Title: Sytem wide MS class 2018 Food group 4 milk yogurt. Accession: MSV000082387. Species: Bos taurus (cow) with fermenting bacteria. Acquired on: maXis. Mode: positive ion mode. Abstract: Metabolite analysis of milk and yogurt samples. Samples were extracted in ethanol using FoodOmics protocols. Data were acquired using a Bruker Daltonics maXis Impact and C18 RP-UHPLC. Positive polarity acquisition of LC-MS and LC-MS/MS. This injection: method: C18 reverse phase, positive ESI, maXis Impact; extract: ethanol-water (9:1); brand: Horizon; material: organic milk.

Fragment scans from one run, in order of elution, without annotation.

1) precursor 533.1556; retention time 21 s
MZ | Rel. Int.
362.098 | 100
353.093 | 38
191.038 | 34
200.044 | 29
272.064 | 27
263.059 | 23
281.071 | 20
321.048 | 13
344.086 | 10
182.034 | 9
363.100 | 8
279.036 | 6
381.073 | 6
209.050 | 4
261.028 | 4
354.094 | 4
251.053 | 4
170.033 | 4
195.088 | 3

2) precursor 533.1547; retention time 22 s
MZ | Rel. Int.
362.096 | 100
191.038 | 44
200.043 | 28
353.089 | 28
272.067 | 24
281.070 | 13
263.061 | 13
261.029 | 13
321.050 | 13
363.104 | 12
279.040 | 10
182.033 | 9
344.084 | 7
195.079 | 5
363.065 | 5

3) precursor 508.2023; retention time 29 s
MZ | Rel. Int.
166.086 | 100
120.080 | 98
121.083 | 13
167.087 | 9
131.048 | 7
163.059 | 6
145.050 | 5
149.059 | 5
279.040 | 4
103.053 | 3

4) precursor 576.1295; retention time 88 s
MZ | Rel. Int.
254.033 | 100
415.082 | 94
236.022 | 60
397.071 | 36
210.042 | 32
228.055 | 29
192.033 | 26
327.102 | 24
345.112 | 20
272.043 | 19
255.035 | 16
416.083 | 16
218.014 | 16
180.065 | 12
105.034 | 11
353.079 | 8
174.022 | 8
371.097 | 8
309.088 | 8
510.053 | 8
417.091 | 7
346.120 | 6
398.080 | 5
328.105 | 5
453.029 | 4
237.029 | 4
211.046 | 4

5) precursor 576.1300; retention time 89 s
MZ | Rel. Int.
254.033 | 100
415.082 | 85
236.022 | 46
210.043 | 41
397.074 | 35
218.011 | 29
327.102 | 28
416.081 | 27
105.034 | 25
345.113 | 24
272.044 | 22
228.054 | 21
192.033 | 15
174.022 | 13
237.026 | 12
255.033 | 12
328.103 | 10
398.072 | 9
371.088 | 8
471.034 | 7
358.060 | 7
309.093 | 6
510.045 | 6
417.088 | 6
453.032 | 5
346.114 | 5
353.074 | 5

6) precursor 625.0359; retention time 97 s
MZ | Rel. Int.
622.029 | 100
623.033 | 18
540.006 | 11
477.989 | 5
558.017 | 4
393.969 | 3
475.993 | 2
455.987 | 2

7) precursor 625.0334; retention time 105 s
MZ | Rel. Int.
622.029 | 100
623.031 | 19
540.006 | 11
558.016 | 4
477.989 | 4
475.994 | 3
393.971 | 2
455.988 | 2

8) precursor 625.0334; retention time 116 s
MZ | Rel. Int.
622.029 | 100
623.032 | 18
540.006 | 12
477.989 | 4
558.016 | 4
475.992 | 3
393.970 | 2
455.987 | 2

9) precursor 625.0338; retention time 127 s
MZ | Rel. Int.
622.029 | 100
623.032 | 18
540.006 | 11
477.989 | 5
558.015 | 4
475.994 | 2
393.970 | 2

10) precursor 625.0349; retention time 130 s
MZ | Rel. Int.
622.029 | 100
623.032 | 18
540.006 | 12
477.988 | 5
558.018 | 4
475.994 | 2
393.971 | 2
455.987 | 2

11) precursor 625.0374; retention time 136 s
MZ | Rel. Int.
622.029 | 100
623.031 | 19
540.005 | 11
477.988 | 4
558.017 | 4
475.994 | 3
393.970 | 2

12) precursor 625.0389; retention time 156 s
MZ | Rel. Int.
622.029 | 100
623.032 | 17
540.006 | 12
477.988 | 5
558.016 | 4
475.992 | 2
393.970 | 2
455.986 | 2

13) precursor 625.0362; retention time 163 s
MZ | Rel. Int.
622.029 | 100
623.032 | 18
540.005 | 12
477.990 | 4
558.016 | 4
475.994 | 2
393.970 | 2

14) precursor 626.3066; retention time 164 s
MZ | Rel. Int.
623.032 | 100
624.036 | 28
541.011 | 16
622.033 | 7
478.991 | 4
540.004 | 4
559.014 | 4
413.977 | 4
394.970 | 3
477.989 | 3
476.996 | 3
542.008 | 2
415.969 | 2
558.018 | 2
332.949 | 2

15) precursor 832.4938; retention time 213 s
MZ | Rel. Int.
832.495 | 100
226.116 | 41
648.374 | 36
649.367 | 18
389.179 | 17
502.263 | 13
573.302 | 11
423.262 | 11
390.186 | 9
454.695 | 6
686.392 | 5
410.250 | 4
260.199 | 4
650.355 | 4
687.380 | 4
574.316 | 4

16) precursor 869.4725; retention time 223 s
MZ | Rel. Int.
355.160 | 100
699.369 | 99
869.472 | 98
624.336 | 93
454.231 | 87
737.422 | 49
700.371 | 48
525.267 | 42
226.118 | 41
567.315 | 36
625.339 | 26
356.165 | 24
738.421 | 19
596.339 | 19
455.236 | 16
568.319 | 16
682.343 | 14
246.145 | 13
426.238 | 12
709.424 | 11
227.122 | 10
357.175 | 10
198.121 | 9
497.270 | 9
597.345 | 9
539.316 | 9
243.145 | 8
327.167 | 8
526.263 | 8
437.204 | 8
511.250 | 8
345.214 | 7
607.310 | 7
468.247 | 7
852.456 | 7
396.220 | 7

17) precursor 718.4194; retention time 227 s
MZ | Rel. Int.
244.128 | 100
169.133 | 35
197.128 | 21
185.164 | 20
514.283 | 20
524.317 | 19
147.075 | 19
213.159 | 18
612.343 | 16
504.245 | 15
226.117 | 15
310.211 | 14
425.250 | 13
354.213 | 11
245.132 | 10
514.784 | 10
612.845 | 9
227.102 | 7
525.321 | 7
621.375 | 6
198.125 | 6
407.193 | 5
515.282 | 5
505.248 | 5
233.127 | 4
426.254 | 4
496.325 | 4
170.136 | 4
261.121 | 4
70.066 | 3
622.375 | 3
407.237 | 3
211.144 | 3
86.096 | 3
356.195 | 3
409.281 | 3

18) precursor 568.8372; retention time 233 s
MZ | Rel. Int.
230.113 | 100
468.246 | 50
226.119 | 49
339.202 | 25
213.087 | 14
133.060 | 12
231.115 | 12
469.246 | 12
243.135 | 10
440.254 | 9
70.067 | 8
183.149 | 7
198.123 | 6
567.313 | 6
86.096 | 6
356.228 | 6
101.074 | 5
553.334 | 5
451.221 | 4
340.208 | 4
422.241 | 4
453.299 | 4
197.128 | 4

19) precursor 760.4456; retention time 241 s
MZ | Rel. Int.
244.128 | 100
185.162 | 30
226.117 | 19
147.076 | 19
245.129 | 16
213.159 | 15
524.322 | 15
354.209 | 13
504.244 | 12
425.248 | 11
300.194 | 10
514.284 | 10
227.103 | 9
282.183 | 9
514.783 | 8
621.370 | 7
216.098 | 7
129.103 | 7
186.168 | 7
525.325 | 7
169.133 | 7
261.121 | 6
395.266 | 5
587.330 | 5
520.308 | 5
201.124 | 5
72.082 | 5
505.247 | 5
422.250 | 5
355.158 | 4
455.257 | 4
721.443 | 4
396.272 | 4
86.097 | 4
730.409 | 4
407.192 | 4

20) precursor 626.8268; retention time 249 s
MZ | Rel. Int.
624.033 | 100
623.028 | 37
227.103 | 22
221.127 | 18
216.121 | 18
326.170 | 17
269.149 | 14
625.038 | 12
204.134 | 10
249.122 | 9
217.132 | 9
541.009 | 8
450.271 | 8
170.082 | 7
234.134 | 7
279.130 | 7
147.112 | 7
584.806 | 7
198.115 | 7
120.080 | 7
351.201 | 6
297.144 | 6
245.124 | 5
150.090 | 5
585.310 | 5
599.812 | 5
473.238 | 5
460.748 | 4
186.125 | 4
542.016 | 4
570.297 | 4
540.005 | 4
199.116 | 4
374.174 | 4
585.805 | 4
223.146 | 4

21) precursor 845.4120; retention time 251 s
MZ | Rel. Int.
183.149 | 100
845.411 | 84
415.234 | 70
211.144 | 54
212.144 | 19
205.099 | 17
318.180 | 16
416.239 | 14
268.163 | 13
184.152 | 13
743.862 | 12
188.070 | 10
743.369 | 9
734.355 | 8
159.092 | 8
484.237 | 8
598.280 | 8
686.817 | 7
546.272 | 7
687.324 | 7
729.373 | 6
729.868 | 6
612.305 | 6
355.200 | 6
668.842 | 6
600.296 | 5
657.310 | 5
70.067 | 5
814.343 | 5
417.235 | 5
649.325 | 5
836.398 | 5
356.200 | 5
629.294 | 4
677.820 | 4
678.317 | 4

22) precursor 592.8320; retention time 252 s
MZ | Rel. Int.
216.122 | 100
311.197 | 88
263.175 | 67
212.127 | 58
234.133 | 45
198.113 | 40
405.730 | 37
233.127 | 28
150.090 | 27
230.140 | 25
293.186 | 24
261.122 | 23
329.208 | 20
406.230 | 18
339.190 | 18
217.126 | 16
360.195 | 16
291.168 | 16
550.807 | 14
516.293 | 14
136.076 | 13
213.129 | 13
264.180 | 13
182.116 | 12
550.337 | 12
551.311 | 11
164.105 | 11
499.266 | 10
180.102 | 10
402.214 | 10
239.151 | 10
434.230 | 9
312.195 | 9
565.815 | 9
451.271 | 8
265.188 | 8

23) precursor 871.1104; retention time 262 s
MZ | Rel. Int.
341.182 | 100
244.129 | 43
342.185 | 17
526.266 | 13
147.076 | 9
798.906 | 7
693.848 | 7
245.129 | 6
120.081 | 6
227.098 | 6
673.337 | 6
367.242 | 5
278.155 | 5
227.176 | 5
195.112 | 5
395.224 | 5

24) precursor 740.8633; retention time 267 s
MZ | Rel. Int.
263.139 | 100
233.096 | 25
226.155 | 24
185.093 | 18
217.133 | 17
245.128 | 16
264.141 | 15
166.084 | 12
610.820 | 11
714.388 | 10
70.066 | 10
611.323 | 9
715.384 | 9
389.218 | 8
392.182 | 8
261.090 | 8
326.169 | 8
374.169 | 8
129.103 | 6
633.337 | 6
167.084 | 6
588.302 | 6
218.136 | 5
585.341 | 5
570.289 | 5
340.132 | 5
470.277 | 4
209.092 | 4
227.160 | 4
197.126 | 4
365.697 | 4
263.094 | 4
686.394 | 4
551.320 | 4
489.241 | 3
169.131 | 3

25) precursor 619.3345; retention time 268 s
MZ | Rel. Int.
219.149 | 100
120.080 | 78
247.143 | 64
540.007 | 61
227.102 | 40
217.133 | 32
326.171 | 30
477.990 | 24
351.202 | 22
245.128 | 22
558.015 | 20
460.748 | 19
204.134 | 13
220.152 | 13
169.097 | 13
496.266 | 12
450.271 | 11
461.249 | 11
141.102 | 11
393.971 | 11
475.993 | 11
473.238 | 10
318.180 | 10
415.972 | 10
455.989 | 10
248.147 | 10
199.107 | 9
413.978 | 8
338.688 | 7
496.769 | 7
471.224 | 7
121.083 | 6
374.171 | 6
445.243 | 6
327.175 | 6
298.172 | 6

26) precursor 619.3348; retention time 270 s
MZ | Rel. Int.
540.005 | 100
219.148 | 93
120.080 | 86
247.143 | 46
227.102 | 41
477.990 | 39
217.133 | 37
326.170 | 37
558.016 | 36
351.203 | 23
475.994 | 21
393.970 | 20
245.128 | 19
455.986 | 17
460.746 | 15
413.977 | 14
220.151 | 13
169.096 | 13
415.971 | 12
204.134 | 12
141.101 | 11
450.269 | 10
199.108 | 10
473.237 | 10
496.266 | 9
318.183 | 9
374.171 | 9
351.960 | 9
121.084 | 8
331.955 | 8
248.147 | 8
445.246 | 7
541.006 | 7
461.248 | 7
471.224 | 7
289.944 | 7

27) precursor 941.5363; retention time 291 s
MZ | Rel. Int.
292.129 | 100
941.536 | 81
421.171 | 77
136.075 | 64
181.096 | 42
441.308 | 32
211.144 | 23
730.949 | 22
169.133 | 22
825.954 | 22
231.170 | 21
730.378 | 19
731.451 | 18
258.107 | 18
197.128 | 16
826.452 | 16
617.292 | 15
422.172 | 15
615.875 | 15
183.149 | 14
275.101 | 14
882.993 | 13
293.130 | 13
310.212 | 13
882.493 | 13
518.225 | 11
442.310 | 11
731.376 | 11
324.227 | 10
264.132 | 10
826.954 | 10
404.145 | 9
672.412 | 8
731.958 | 8
787.397 | 8
811.959 | 7

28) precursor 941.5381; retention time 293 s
MZ | Rel. Int.
292.130 | 100
421.174 | 64
136.075 | 62
941.536 | 52
181.097 | 26
441.306 | 24
169.133 | 24
231.171 | 22
211.144 | 21
293.131 | 19
197.129 | 19
275.103 | 18
730.953 | 17
422.176 | 17
730.381 | 17
258.108 | 15
324.231 | 14
510.806 | 14
617.293 | 14
310.211 | 13
883.000 | 11
731.950 | 10
615.872 | 10
825.947 | 10
826.446 | 10
826.954 | 9
731.457 | 9
183.151 | 9
264.133 | 9
442.304 | 8
882.490 | 8
518.220 | 8
616.376 | 8
731.373 | 8
404.151 | 8
326.169 | 7

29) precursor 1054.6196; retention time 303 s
MZ | Rel. Int.
1054.621 | 100
647.340 | 56
227.174 | 47
292.130 | 42
136.074 | 36
441.309 | 34
421.171 | 31
518.297 | 25
199.181 | 20
390.237 | 19
258.108 | 18
211.142 | 18
648.346 | 17
231.170 | 15
956.546 | 15
534.253 | 14
843.462 | 14
939.042 | 14
405.214 | 13
442.312 | 12
941.537 | 12
619.344 | 11
86.097 | 11
181.096 | 11
407.264 | 11
996.090 | 10
742.449 | 9
428.215 | 9
519.301 | 9
898.547 | 9
996.578 | 9
324.227 | 9
299.168 | 9
939.534 | 8
244.093 | 8
157.133 | 8

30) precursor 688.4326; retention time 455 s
MZ | Rel. Int.
688.430 | 100
133.084 | 2

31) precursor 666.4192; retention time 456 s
MZ | Rel. Int.
666.417 | 100
133.087 | 3
144.075 | 2
184.067 | 2

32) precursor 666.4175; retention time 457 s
MZ | Rel. Int.
666.419 | 100
365.102 | 3

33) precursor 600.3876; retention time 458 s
MZ | Rel. Int.
487.290 | 100
133.086 | 92
597.377 | 67

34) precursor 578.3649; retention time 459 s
MZ | Rel. Int.
578.364 | 100
575.356 | 2
144.075 | 2
575.415 | 2
575.866 | 2

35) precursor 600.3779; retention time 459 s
MZ | Rel. Int.
600.378 | 100
546.361 | 5

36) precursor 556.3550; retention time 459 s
MZ | Rel. Int.
556.352 | 100
553.342 | 2

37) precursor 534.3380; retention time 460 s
MZ | Rel. Int.
534.338 | 100
531.379 | 5
532.385 | 3

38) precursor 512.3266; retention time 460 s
MZ | Rel. Int.
512.325 | 100
509.313 | 6

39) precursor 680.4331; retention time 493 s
MZ | Rel. Int.
680.433 | 100
184.072 | 14

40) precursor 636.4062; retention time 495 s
MZ | Rel. Int.
636.410 | 100
